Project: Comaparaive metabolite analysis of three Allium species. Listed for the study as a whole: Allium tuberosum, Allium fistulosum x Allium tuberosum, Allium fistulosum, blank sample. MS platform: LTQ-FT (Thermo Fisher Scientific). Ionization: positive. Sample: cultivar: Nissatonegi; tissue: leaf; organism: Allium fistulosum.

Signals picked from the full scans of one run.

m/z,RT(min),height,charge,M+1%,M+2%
848.047,33.87,7.4e4,-,-,-
1395.100,33.87,6.7e4,1,26,-
1059.806,33.90,5.2e4,2,74,-
390.111,33.90,5.1e4,-,-,-
1047.079,33.90,4.7e4,-,-,-
315.096,33.90,4.1e4,-,-,-
1395.769,33.90,3.6e4,-,-,-
297.082,33.90,1.7e4,-,-,-
1046.578,33.93,8.5e4,-,-,-
1046.075,33.93,3.6e4,-,-,-
1394.432,33.93,3.4e4,3,181,-
1059.556,33.93,2.9e4,2,178,-
848.247,33.97,8.3e4,-,-,-
1395.434,33.97,7.4e4,-,-,-
264.091,33.97,4.8e4,-,-,-
1395.045,33.97,2.2e4,-,-,-
1395.381,33.97,1.8e4,-,-,-
222.016,33.97,1.6e4,-,-,-
1046.327,34.00,6.1e4,2,108,-
242.074,34.00,4.7e4,-,-,-
847.846,34.00,4.4e4,1,72,-
315.089,34.00,2.8e4,-,-,-
536.050,34.00,1.3e4,-,-,-
223.064,34.03,6.7e4,-,-,-
810.379,34.03,3.5e4,-,-,-
266.232,34.03,2.4e4,-,-,-
541.281,34.03,2.2e4,-,-,-
469.354,34.06,4.3e4,-,-,-
1047.330,34.06,3.2e4,-,-,-
382.029,34.06,1.9e4,-,-,-
332.280,34.09,3.5e4,-,-,-
376.032,34.09,2.5e4,-,-,-
810.343,34.09,2.0e4,2,89,-
608.061,34.09,1.3e4,-,-,-
558.920,34.12,3.0e4,-,-,-
810.950,34.12,2.5e4,-,-,-
610.294,34.15,3.7e4,-,-,-
241.071,34.15,2.3e4,-,-,-
282.095,34.15,1.4e4,-,-,-
1123.677,34.18,2.3e4,-,-,-
534.053,34.25,9.3e4,1,30,-
243.071,34.25,5.5e4,-,-,-
505.099,34.25,4.8e4,1,44,-
810.934,34.25,4.1e4,-,-,-
315.089,34.25,2.4e4,-,-,-
568.428,34.32,2.5e4,-,-,-
432.082,34.32,2.4e4,-,-,-
389.117,34.32,1.6e4,-,-,-
558.586,34.35,4.1e4,-,-,-
378.025,34.35,2.1e4,-,-,-
633.977,34.35,2.1e4,-,-,-
552.427,34.35,1.5e4,-,-,-
811.437,34.38,2.6e4,-,-,-
284.097,34.38,2.0e4,-,-,-
249.206,34.41,3.6e4,-,-,-
578.311,34.41,2.0e4,-,-,-
195.088,34.41,1.4e4,-,-,-
465.993,34.44,2.4e4,-,-,-
656.075,34.44,2.4e4,-,-,-
325.042,34.47,5.0e4,-,-,-
559.215,34.47,3.8e4,-,-,-
342.068,34.47,3.3e4,-,-,-
223.064,34.49,6.6e4,-,-,-
316.276,34.49,1.5e4,-,-,-
243.073,34.49,1.2e4,-,-,-
397.045,34.52,5.3e4,-,-,-
810.876,34.52,3.8e4,2,58,-
283.100,34.52,2.8e4,-,-,-
380.036,34.52,1.5e4,-,-,-
242.078,34.55,2.9e4,-,-,-
552.429,34.55,1.5e4,-,-,-
224.186,34.55,1.4e4,-,-,-
649.229,34.58,3.2e4,-,-,-
609.070,34.58,2.6e4,-,-,-
283.104,34.58,1.5e4,-,-,-
267.996,34.61,2.6e4,-,-,-
1027.015,34.61,2.0e4,-,-,-
821.421,34.61,1.9e4,-,-,-
1350.031,34.65,6.0e4,3,132,-
242.074,34.65,5.3e4,-,-,-
376.033,34.65,3.1e4,-,-,-
317.037,34.65,2.9e4,-,-,-
265.090,34.65,1.7e4,-,-,-
316.092,34.68,9.8e4,-,-,-
821.837,34.68,7.2e4,-,-,-
1012.563,34.68,6.0e4,-,-,-
821.036,34.68,4.9e4,-,-,-
415.018,34.68,2.5e4,-,-,-
1351.137,34.68,2.5e4,-,-,-
1350.176,34.68,1.5e4,-,-,-
1026.513,34.71,3.3e4,-,-,-
539.620,34.71,3.2e4,-,-,-
269.812,34.71,2.2e4,-,-,-
1350.856,34.71,1.5e4,2,201,-
653.138,34.71,1.4e4,-,-,-
821.637,34.74,9.6e4,-,-,-
1368.388,34.74,3.4e4,-,-,-
1350.804,34.74,3.1e4,-,-,-
1026.265,34.74,2.5e4,2,124,-
269.809,34.74,2.5e4,-,-,-
1025.794,34.74,1.7e4,-,-,-
215.849,34.78,2.1e4,-,-,-
1012.789,34.78,2.1e4,-,-,-
1026.043,34.81,6.3e4,-,-,-
1349.697,34.81,2.6e4,-,-,-
142.097,34.81,2.6e4,-,-,-
242.077,34.81,2.4e4,-,-,-
1349.802,34.81,2.0e4,3,144,-
1013.034,34.84,2.8e4,-,-,-
609.240,34.84,1.9e4,-,-,-
223.064,34.87,7.8e4,-,-,-
539.613,34.87,2.9e4,-,-,-
376.032,34.87,2.3e4,-,-,-
821.620,34.87,2.3e4,-,-,-
1350.518,34.87,2.0e4,-,-,-
591.242,34.90,8.7e4,-,-,-
264.090,34.90,7.0e4,-,-,-
242.074,34.90,5.2e4,-,-,-
374.095,34.90,4.5e4,-,-,-
359.749,34.90,2.6e4,-,-,-
811.437,34.90,2.3e4,-,-,-
224.186,34.90,1.5e4,-,-,-
282.097,34.90,1.3e4,-,-,-
810.467,34.90,1.3e4,-,-,-
965.342,34.93,5.0e4,1,41,-
342.300,34.93,4.8e4,-,-,-
359.064,34.93,2.7e4,-,-,-
315.088,34.93,2.6e4,-,-,-
456.993,34.93,2.5e4,-,-,-
1026.325,34.93,1.7e4,-,-,-
369.147,34.93,1.6e4,-,-,-
228.196,34.96,8.5e4,-,-,-
359.744,34.96,2.2e4,-,-,-
378.029,34.96,1.8e4,-,-,-
222.016,34.96,1.5e4,-,-,-
432.083,34.99,2.4e4,-,-,-
195.088,34.99,1.3e4,-,-,-
810.902,35.02,6.5e4,-,-,-
236.184,35.02,5.6e4,-,-,-
464.130,35.02,2.6e4,-,-,-
559.215,35.05,7.6e4,-,-,-
264.090,35.05,6.2e4,-,-,-
325.042,35.05,6.0e4,-,-,-
714.551,35.05,3.7e4,1,58,-
342.068,35.05,3.0e4,-,-,-
580.117,35.05,2.0e4,-,-,-
506.976,35.08,2.5e4,-,-,-
382.029,35.08,2.5e4,-,-,-
934.319,35.08,1.7e4,-,-,-
243.072,35.18,5.5e4,-,-,-
391.284,35.18,1.6e4,-,-,-
535.052,35.21,2.6e4,-,-,-
142.097,35.27,2.5e4,-,-,-
818.914,35.27,1.5e4,-,-,-
682.090,35.31,2.8e4,-,-,-
541.281,35.34,2.3e4,-,-,-
308.000,35.34,2.3e4,-,-,-
380.036,35.34,1.8e4,-,-,-
579.118,35.37,3.1e4,-,-,-
578.311,35.37,1.7e4,-,-,-
391.109,35.41,3.4e4,-,-,-
568.427,35.41,2.0e4,-,-,-
309.998,35.41,1.9e4,-,-,-
506.098,35.44,2.4e4,-,-,-
282.103,35.44,2.0e4,-,-,-
223.064,35.47,7.0e4,-,-,-
608.072,35.47,5.8e4,-,-,-
540.605,35.47,1.4e4,-,-,-
377.041,35.51,7.7e4,-,-,-
610.294,35.51,3.8e4,-,-,-
389.117,35.51,2.0e4,-,-,-
973.105,35.54,5.1e4,-,-,-
1202.652,35.54,4.3e4,-,-,-
810.883,35.54,3.4e4,-,-,-
609.310,35.54,2.0e4,-,-,-
282.096,35.54,1.4e4,-,-,-
1202.150,35.57,9.1e4,-,-,-
1215.630,35.57,6.3e4,-,-,-
378.039,35.57,3.9e4,-,-,-
1214.879,35.57,3.4e4,2,182,-
1216.380,35.57,3.2e4,-,-,-
972.505,35.60,9.6e4,-,-,-
972.704,35.60,8.6e4,-,-,-
1201.900,35.60,7.3e4,2,99,-
972.905,35.60,6.2e4,-,-,-
315.096,35.60,4.4e4,-,-,-
489.037,35.60,3.5e4,-,-,-
376.021,35.60,1.3e4,-,-,-
377.046,35.60,1.3e4,-,-,-
309.047,35.64,7.5e4,-,-,-
972.304,35.64,5.7e4,-,-,-
1215.878,35.64,4.5e4,-,-,-
1201.649,35.67,5.8e4,-,-,-
972.104,35.67,2.8e4,-,-,-
633.978,35.67,2.1e4,-,-,-
1215.129,35.70,5.2e4,-,-,-
283.100,35.70,3.3e4,-,-,-
972.281,35.70,1.5e4,-,-,-
644.351,35.73,4.9e4,-,-,-
357.068,35.73,3.9e4,-,-,-
